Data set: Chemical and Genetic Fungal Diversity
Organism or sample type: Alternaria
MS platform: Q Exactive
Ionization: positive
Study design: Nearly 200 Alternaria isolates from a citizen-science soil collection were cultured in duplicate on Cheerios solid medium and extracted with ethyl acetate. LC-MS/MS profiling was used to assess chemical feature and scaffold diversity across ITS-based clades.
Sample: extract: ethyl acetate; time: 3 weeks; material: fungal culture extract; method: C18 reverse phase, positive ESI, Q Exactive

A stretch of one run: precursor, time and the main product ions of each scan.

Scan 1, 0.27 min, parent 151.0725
++++ [over 70%]: m/z 128.0190	151.0724
+++ [30 to 70%]: m/z 100.0241
++ [10 to 30%]: m/z 82.0136	84.0555	86.9925	105.0031	107.9596	110.0083	118.0347	129.0201	146.0295
+ [up to 10%]: m/z 55.0293	57.0449	68.9821	97.0508	98.0123	101.0248	107.0174	108.0385	110.0598	111.0197	119.0176	120.0253	123.0135	129.0305	134.0598	147.0309

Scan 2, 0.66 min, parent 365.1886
++++ [over 70%]: m/z 151.0724	153.0879
+++ [30 to 70%]: m/z 183.0986
++ [10 to 30%]: m/z 165.0880	195.0987	227.1245
+ [up to 10%]: m/z 72.0807	80.9591	95.0489	95.0854	107.0850	109.1010	111.0450	117.9108	121.1009	123.0438	127.1017	139.0731	145.1012	152.0763	189.1636	197.1144	197.1318	221.1160	250.7435	325.1409	329.2106	347.2234

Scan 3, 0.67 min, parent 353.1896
++++ [over 70%]: m/z 139.0725	151.0724
+++ [30 to 70%]: m/z 183.0987
++ [10 to 30%]: m/z 171.0987
+ [up to 10%]: m/z 69.0696	71.0853	72.0444	81.0696	95.0854	97.1011	109.1012	119.0855	121.1008	123.0799	136.0752	145.1001	147.1163	153.0879	163.0732	165.0878	195.0989	227.1239	261.2220	275.0548	289.1383	301.9486

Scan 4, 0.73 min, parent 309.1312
++++ [over 70%]: m/z 136.0616	309.1314
++ [10 to 30%]: m/z 205.0805	237.1067	249.1066
+ [up to 10%]: m/z 69.0698	74.0963	81.0697	95.0853	133.1009	191.0701	193.1214	207.0651	212.9718	217.0852	219.0643	226.9500	230.9823	231.0646	245.0469	245.0801	249.0790	265.1079	266.1334	267.9873	281.0243	286.0861	291.1953

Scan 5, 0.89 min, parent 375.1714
++++ [over 70%]: m/z 205.0806
++ [10 to 30%]: m/z 161.0544	249.1067
+ [up to 10%]: m/z 50.0641	88.0382	129.9260	173.0547	184.2144	193.0802	206.0830	223.9646	234.1157	237.1061	258.2452	321.3730	335.1659	358.8691	375.1704

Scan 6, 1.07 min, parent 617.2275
++++ [over 70%]: m/z 320.1097
++ [10 to 30%]: m/z 302.0990
+ [up to 10%]: m/z 80.0434	88.8834	201.0526	321.1115	333.7396	394.7537	526.2966

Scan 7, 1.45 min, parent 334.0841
++++ [over 70%]: m/z 293.0577
+++ [30 to 70%]: m/z 270.0418	288.0523
++ [10 to 30%]: m/z 311.0683
+ [up to 10%]: m/z 95.0601	158.9736	176.9843	224.0356	252.0303	257.0800	271.0413	289.0549	291.1808	294.0606	312.0712	334.0841

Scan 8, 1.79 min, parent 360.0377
++++ [over 70%]: m/z 360.0372
++ [10 to 30%]: m/z 116.1069
+ [up to 10%]: m/z 123.1164	216.1225	257.0892

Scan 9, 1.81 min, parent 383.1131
++++ [over 70%]: m/z 289.0311	301.0310
+++ [30 to 70%]: m/z 319.0409
++ [10 to 30%]: m/z 190.0855	259.0211	290.0345	291.0287	302.0343	303.0290	337.0535
+ [up to 10%]: m/z 118.0650	130.0647	148.0752	151.0724	172.0754	203.0574	213.1130	221.0677	232.0504	247.0206	249.0659	271.0208	317.0443	320.0448	321.0383	329.0450	331.0421	360.2487

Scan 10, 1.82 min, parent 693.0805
++++ [over 70%]: m/z 357.0370	359.0341
++ [10 to 30%]: m/z 358.0398
+ [up to 10%]: m/z 70.8867	120.8700	138.0376	360.0386	371.4601	665.0510

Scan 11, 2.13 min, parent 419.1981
++++ [over 70%]: m/z 249.1066
+++ [30 to 70%]: m/z 205.0805
++ [10 to 30%]: m/z 237.1068	419.1988
+ [up to 10%]: m/z 53.0361	71.0856	84.0806	149.0230	152.0354	161.0544	193.0806	206.0827	241.0380	250.1090	259.0486	302.0122	307.0936	388.9882

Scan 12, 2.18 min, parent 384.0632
++++ [over 70%]: m/z 223.0051	246.0210	264.0316	292.0260	320.0210
+++ [30 to 70%]: m/z 151.0723	213.1135	241.0154	274.0152	302.0107
++ [10 to 30%]: m/z 194.9739	208.9893	212.1067	234.0208	236.9834	262.0159	287.9939	290.0102	315.0418	338.0325	343.0355	361.0461
+ [up to 10%]: m/z 192.9949	211.0052	226.9991	247.9995	252.0304	282.0417

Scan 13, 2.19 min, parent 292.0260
++++ [over 70%]: m/z 223.0047
+++ [30 to 70%]: m/z 257.0803
++ [10 to 30%]: m/z 229.0855	251.0884	275.0909
+ [up to 10%]: m/z 55.9346	81.0697	95.0852	113.9633	123.0802	192.9948	194.0018	194.9735	201.0910	203.0696	207.0102	207.9812	208.9889	212.9834	217.0850	224.0080	239.0691	245.0804	250.9996	264.0315	269.0101	273.0743	288.0524

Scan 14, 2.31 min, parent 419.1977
++++ [over 70%]: m/z 249.1065
+++ [30 to 70%]: m/z 205.0804
++ [10 to 30%]: m/z 237.1066	419.1996
+ [up to 10%]: m/z 161.0547	193.0804	250.1089

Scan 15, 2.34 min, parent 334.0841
++++ [over 70%]: m/z 270.0418	288.0524	293.0578
+++ [30 to 70%]: m/z 223.0048
++ [10 to 30%]: m/z 116.0705	158.9737	224.0076	311.0683
+ [up to 10%]: m/z 70.0651	113.9635	117.0738	121.0281	141.0880	151.0723	153.0879	165.0882	176.9842	181.0828	194.9735	224.0357	252.0311	257.0805	271.0446	289.0551	294.0611	312.0716	334.0844

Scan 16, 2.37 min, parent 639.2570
++++ [over 70%]: m/z 331.1232
++ [10 to 30%]: m/z 160.0342	639.2566
+ [up to 10%]: m/z 231.0711	332.1263

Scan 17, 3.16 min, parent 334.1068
++++ [over 70%]: m/z 270.0644
+++ [30 to 70%]: m/z 288.0755
++ [10 to 30%]: m/z 120.0572	177.0066	252.0534	293.0803	293.1346
+ [up to 10%]: m/z 81.0697	102.0913	121.0649	123.1166	142.0294	158.9961	183.9924	202.1074	203.0694	215.0309	234.0424	271.0677	272.0915	274.0690	275.0695	284.0550	289.0766	293.0561	306.0847	311.0934	316.0842

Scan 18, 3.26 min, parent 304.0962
++++ [over 70%]: m/z 258.0644
++ [10 to 30%]: m/z 113.0595	240.0536	276.0749
+ [up to 10%]: m/z 197.0480	210.0369	215.0578	219.0647	222.0423	259.0677	260.0893	263.0694	277.0788	281.0804	287.0540	299.0903

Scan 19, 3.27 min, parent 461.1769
++++ [over 70%]: m/z 273.0753	378.0498	420.0968
+++ [30 to 70%]: m/z 139.0725
++ [10 to 30%]: m/z 184.0966	229.0856	255.0648	291.0858	377.0415	379.0527	411.1400	421.1012
+ [up to 10%]: m/z 151.0724	159.0650	166.0859	171.0986	245.0809	258.0647	274.0787	278.9820	322.0361	334.9948	336.0026	336.0399	345.0161	360.0399	403.0943	429.1514

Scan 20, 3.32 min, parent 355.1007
++++ [over 70%]: m/z 293.1325
++ [10 to 30%]: m/z 207.1125	217.0833	249.0388
+ [up to 10%]: m/z 86.0962	111.0550	179.1175	185.0545	191.0692	193.0495	204.0774	205.0491	205.0849	215.0696	221.0437	233.0803	247.0955	249.1063	259.0592	261.0754	261.1064	263.1218	277.0699	279.0859	294.1355	323.0747	325.1584	327.1912

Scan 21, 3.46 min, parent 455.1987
++++ [over 70%]: m/z 455.1983
++ [10 to 30%]: m/z 427.2036
+ [up to 10%]: m/z 187.0569	205.0693	229.1324	245.0683	263.1356	273.0747	287.0689	291.1302	315.0643	316.0710	330.1142	413.2660	414.2682	415.1631	419.2054	428.2063	435.1681	436.1960	437.2187

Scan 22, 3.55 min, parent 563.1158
++++ [over 70%]: m/z 243.0646
++ [10 to 30%]: m/z 231.0647	303.0490
+ [up to 10%]: m/z 69.9480	87.0440	213.0542	213.1272	215.0694	217.0854	244.0679	257.0443	259.0595	261.0742	275.0547	277.0692	290.0231	304.0526	482.1377	483.1078	501.1111	519.1251	527.0950	545.1096	545.2723

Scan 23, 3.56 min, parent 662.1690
++++ [over 70%]: m/z 261.0751	305.0647	323.0752
++ [10 to 30%]: m/z 219.0645	243.0645	262.0786	263.0544	269.0435	303.0492	306.0683
+ [up to 10%]: m/z 191.0700	213.0536	217.0853	220.0686	231.0650	233.0798	245.0436	259.0590	264.0578	270.0470	277.0705	287.0541	291.0538	299.0528	304.0523	324.0784	340.1017	343.0413

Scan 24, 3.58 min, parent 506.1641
++++ [over 70%]: m/z 184.0964	273.0751
+++ [30 to 70%]: m/z 151.0723	267.1697	295.1643
++ [10 to 30%]: m/z 139.0733	168.1014	255.0645	274.0784
+ [up to 10%]: m/z 84.0806	97.0646	125.0595	153.0880	167.0698	183.0985	185.0998	229.0854	261.0752	268.1730	296.1676	303.0847	305.1007	313.1747	323.1590	411.1395	441.1506	455.1657	473.1764

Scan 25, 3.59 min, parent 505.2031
++++ [over 70%]: m/z 273.0751
+++ [30 to 70%]: m/z 151.0723	184.0964	267.1697	295.1643
++ [10 to 30%]: m/z 139.0727	255.0645	411.1397	455.1660	473.1766
+ [up to 10%]: m/z 84.0806	153.0879	168.1014	183.0985	185.1000	215.1246	229.0854	245.0803	274.0786	291.0854	303.0489	303.0853	305.1010	313.1751	323.1593	341.1700	423.1400	441.1509

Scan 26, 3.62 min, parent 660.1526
++++ [over 70%]: m/z 261.0751	303.0491	305.0647
+++ [30 to 70%]: m/z 323.0752
++ [10 to 30%]: m/z 219.0646	231.0647	263.0544	269.0437	304.0523
+ [up to 10%]: m/z 136.0615	191.0697	217.0846	232.0680	243.0647	245.0441	257.0435	258.0466	259.0592	262.0784	264.0566	275.0542	277.0702	278.0733	287.0550	306.0681	321.0594	322.0626	324.0779

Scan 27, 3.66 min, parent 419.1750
++++ [over 70%]: m/z 419.1701
+++ [30 to 70%]: m/z 362.1042
++ [10 to 30%]: m/z 363.1107	377.1562	378.0499	378.1586
+ [up to 10%]: m/z 58.0652	81.0698	86.0962	95.0853	97.0646	244.0939	336.0022	336.0403	341.1349	342.1383	345.0159	347.1281	359.1457	360.0393	360.1486	362.0313	364.1150	377.0493	379.1628	383.2570	401.1656	401.1958

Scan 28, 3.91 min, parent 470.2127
++++ [over 70%]: m/z 470.2133
++ [10 to 30%]: m/z 426.1874
+ [up to 10%]: m/z 142.0473	166.0473	180.0876	191.0676	213.0907	223.1078	246.1208	257.0804	258.0908	273.0742	274.0787	277.0844	287.0697	288.0731	299.0697	305.0798	315.0645	316.0696	317.0798	333.0748	334.0788	408.1705	412.1827	425.1748	427.1899	452.2097

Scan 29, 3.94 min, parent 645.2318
++++ [over 70%]: m/z 392.0652	448.1277
++ [10 to 30%]: m/z 336.0031	449.1308
+ [up to 10%]: m/z 180.1015	278.9818	280.0490	334.9951	337.0070	345.0155	350.0549	363.0254	374.0547	391.0634	393.0680	419.0893

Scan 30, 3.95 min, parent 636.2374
++++ [over 70%]: m/z 457.1435	636.2374
++ [10 to 30%]: m/z 278.0495	439.1330	458.1460
+ [up to 10%]: m/z 124.0390	138.0910	162.0910	180.1014	260.0382	277.0532	279.0506	296.0600	362.0703	383.0708	400.0732	401.0808	410.0935	415.1332	421.1228	428.1049	438.1374	440.1360	442.0838	456.1491	471.1245	472.1305	579.1672

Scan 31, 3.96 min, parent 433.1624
++++ [over 70%]: m/z 272.0800	433.1636
++ [10 to 30%]: m/z 254.0692	290.0905
+ [up to 10%]: m/z 70.0651	102.0548	120.0655	188.0556	198.1122	211.0636	220.0936	221.0973	229.0743	236.0576	247.0850	273.0830	277.0851	287.2000	291.0933	295.0959	313.1062	336.0036	338.0914	345.0171	378.0495	392.0654	414.2286	415.1697

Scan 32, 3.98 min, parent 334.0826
++++ [over 70%]: m/z 293.0576
+++ [30 to 70%]: m/z 270.0418	288.0523
++ [10 to 30%]: m/z 311.0681	334.0842
+ [up to 10%]: m/z 130.0649	158.9736	176.9841	224.0362	234.0733	252.0304	257.0801	271.0442	289.0548	294.0604	312.0712

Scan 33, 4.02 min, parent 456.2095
++++ [over 70%]: m/z 456.2086
+++ [30 to 70%]: m/z 309.1412
++ [10 to 30%]: m/z 212.0888	278.0473
+ [up to 10%]: m/z 124.0391	138.0524	138.0910	163.0235	180.1015	188.0675	209.0894	213.0921	220.9737	260.0343	277.0541	285.1205	301.0596	310.1445	325.1794	356.1567	362.0705	400.0693	401.0801	415.1329	421.2361	439.1333	439.2447	442.0835

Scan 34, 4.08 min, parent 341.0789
++++ [over 70%]: m/z 220.9739	243.9898
++ [10 to 30%]: m/z 202.9631
+ [up to 10%]: m/z 81.0697	86.0963	95.0853	107.0852	121.1008	144.9818	147.1167	151.0726	154.0860	155.0896	165.1270	172.0963	174.9685	194.1173	195.1205	201.0884	211.1315	221.9771	230.9694	244.9931	247.9972	278.0498	299.0888	319.0760	322.1807

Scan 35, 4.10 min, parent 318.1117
++++ [over 70%]: m/z 272.0800
++ [10 to 30%]: m/z 254.0690	290.0905	295.0957
+ [up to 10%]: m/z 211.0637	229.0739	236.0576	273.0833	277.0846	291.0934	313.1062

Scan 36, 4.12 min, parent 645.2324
++++ [over 70%]: m/z 392.0654	448.1279
++ [10 to 30%]: m/z 336.0032	393.0683	449.1309
+ [up to 10%]: m/z 180.1014	198.1123	278.9817	280.0500	293.9917	334.9951	337.0070	345.0158	350.0551	363.0260	374.0549	391.0622	419.0897	419.1737

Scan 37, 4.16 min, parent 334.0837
++++ [over 70%]: m/z 288.0522	293.0575
+++ [30 to 70%]: m/z 270.0417
++ [10 to 30%]: m/z 311.0681	334.0837
+ [up to 10%]: m/z 86.0963	119.0852	133.1008	154.0859	156.1016	158.9736	161.0957	176.9841	179.1062	180.1012	182.1170	224.0361	252.0301	271.0446	271.1321	272.0913	289.0548	294.0605	299.0694	299.1252	312.0710	317.0799	317.1377

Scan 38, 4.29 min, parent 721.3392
++++ [over 70%]: m/z 401.1668
+++ [30 to 70%]: m/z 330.1303
++ [10 to 30%]: m/z 230.0783	343.1619	402.1700
+ [up to 10%]: m/z 331.1341	344.1653	419.1749

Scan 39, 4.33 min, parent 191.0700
++++ [over 70%]: m/z 191.0698
+++ [30 to 70%]: m/z 174.0546
+ [up to 10%]: m/z 59.0493	90.0547	120.0805	121.0840	131.0852	150.0545

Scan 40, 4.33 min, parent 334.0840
++++ [over 70%]: m/z 120.0805	162.0910	293.0574
+++ [30 to 70%]: m/z 190.0859	270.0418	288.0522
++ [10 to 30%]: m/z 163.0945	311.0681	317.0815	334.0837
+ [up to 10%]: m/z 121.0839	158.9736	176.9840	191.0894	247.0744	252.0303	257.0438	265.0856	269.0804	271.0444	273.0955	275.0714	289.0543	289.0856	290.1383	291.0640	294.0604	307.0956

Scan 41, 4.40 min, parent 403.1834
++++ [over 70%]: m/z 236.0889	403.1802
+ [up to 10%]: m/z 129.0656	134.0961	176.0681	194.0784	213.1275	230.0786	231.0824	237.0922	241.1216	245.1508	257.0440	274.0526	316.0630	328.1891	330.1283	331.1337	332.1357	343.1620	344.0579	356.1853	357.1879	360.1437	362.0685	384.1805	385.1700	385.1919

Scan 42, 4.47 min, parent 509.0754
++++ [over 70%]: m/z 453.0132	509.0758
++ [10 to 30%]: m/z 217.0492	347.9918
+ [up to 10%]: m/z 57.0701	233.0804	243.0646	259.0609	271.0597	272.0668	273.0740	315.0313	330.9894	331.9964	348.9985	383.0089	388.0223	396.9972	409.9948	414.0018	425.0193	452.0052	454.0158	465.1537	473.0525	473.1223	480.2570	491.1329

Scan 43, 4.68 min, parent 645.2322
++++ [over 70%]: m/z 392.0654	448.1279
++ [10 to 30%]: m/z 336.0031	393.0683
+ [up to 10%]: m/z 180.1019	278.9820	280.0494	334.9948	337.0071	345.0157	350.0548	363.0265	374.0548	391.0605	419.0888	449.1311

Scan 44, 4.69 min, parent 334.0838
++++ [over 70%]: m/z 257.0804	293.0576
+++ [30 to 70%]: m/z 270.0418	288.0523
++ [10 to 30%]: m/z 229.0856	239.0698	311.0682	315.0503	334.0851
+ [up to 10%]: m/z 60.0438	121.1010	158.9736	163.1114	176.9841	197.0592	201.0906	211.0750	213.0909	225.0544	231.1010	243.0648	252.0303	271.0440	275.0910	289.0549	293.9930	294.0603	316.0445

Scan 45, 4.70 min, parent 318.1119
++++ [over 70%]: m/z 272.0801
++ [10 to 30%]: m/z 254.0691	257.0803	290.0905	295.0958
+ [up to 10%]: m/z 109.1010	112.0755	117.0544	133.1010	140.0705	147.0913	161.0956	211.0633	229.0728	234.0769	236.0580	252.0863	258.0839	259.0596	273.0836	275.0690	277.0867	278.0503	291.0942	296.0984	301.0854	313.1066	318.1145

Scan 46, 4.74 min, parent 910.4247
++++ [over 70%]: m/z 392.0654	448.1280
++ [10 to 30%]: m/z 393.0685	409.2727	445.2938	449.1309	620.2646	677.2979	695.3089
+ [up to 10%]: m/z 313.2153	336.0030	345.0163	374.0560	391.2624	410.2762	419.1730	427.2832	439.2301	446.1322	446.2974	564.2381	621.2680	638.2751	647.2877	659.2890	678.3021	696.3114	713.3215

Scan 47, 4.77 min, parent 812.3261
++++ [over 70%]: m/z 392.0654	448.1278	573.2114
++ [10 to 30%]: m/z 336.0031	350.0548	393.0681	419.1277	449.1310	517.1494	574.2146
+ [up to 10%]: m/z 278.9810	322.0602	334.9951	337.0054	345.0156	351.0575	368.0649	374.0546	387.1879	391.0754	407.1248	420.1305	424.1268	437.1355	460.1521	499.1392	518.1522	615.2368

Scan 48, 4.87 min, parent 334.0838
++++ [over 70%]: m/z 293.0573
+++ [30 to 70%]: m/z 257.0803	270.0417	288.0522
++ [10 to 30%]: m/z 311.0681	315.2713	334.0840
+ [up to 10%]: m/z 74.0235	95.0854	158.9736	161.0957	176.9841	179.1061	229.0854	239.0696	251.2558	252.0300	269.2665	271.0447	275.0910	289.0545	292.9865	293.0225	293.9929	294.0603	297.2609	316.2738	317.1376

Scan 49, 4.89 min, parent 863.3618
++++ [over 70%]: m/z 392.0653	448.1282
++ [10 to 30%]: m/z 336.0030	393.0681	449.1317	469.1534	604.2217	622.2313	666.2589
+ [up to 10%]: m/z 227.1790	332.0805	334.9944	345.0157	350.0546	374.0541	394.0437	395.0504	419.0901	425.1266	534.1893	549.2271	561.2101	576.2269	577.2289	589.1966	605.2244	623.2346	667.2612

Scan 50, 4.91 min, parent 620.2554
++++ [over 70%]: m/z 620.2551
+++ [30 to 70%]: m/z 325.1361	473.1883
++ [10 to 30%]: m/z 228.0837	309.1413
+ [up to 10%]: m/z 136.0367	138.0523	189.0520	209.0895	210.0736	212.0888	242.0809	267.0946	284.0892	286.1039	295.1258	307.1257	310.1436	326.1427	373.1357	412.2101	415.1478	433.1721	443.1779	455.1779	457.1937	474.1910	475.2010

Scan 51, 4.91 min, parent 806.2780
++++ [over 70%]: m/z 323.0594	509.1231
++ [10 to 30%]: m/z 307.0646	324.0626	375.0625	386.0674	510.1261	609.1746
+ [up to 10%]: m/z 176.0152	192.0102	192.9945	232.0047	274.0760	294.0055	295.0732	296.0730	305.0486	322.0502	331.0729	341.0765	367.0488	368.0562	369.0641	392.0656	409.0818	411.0988	448.1283	610.1786
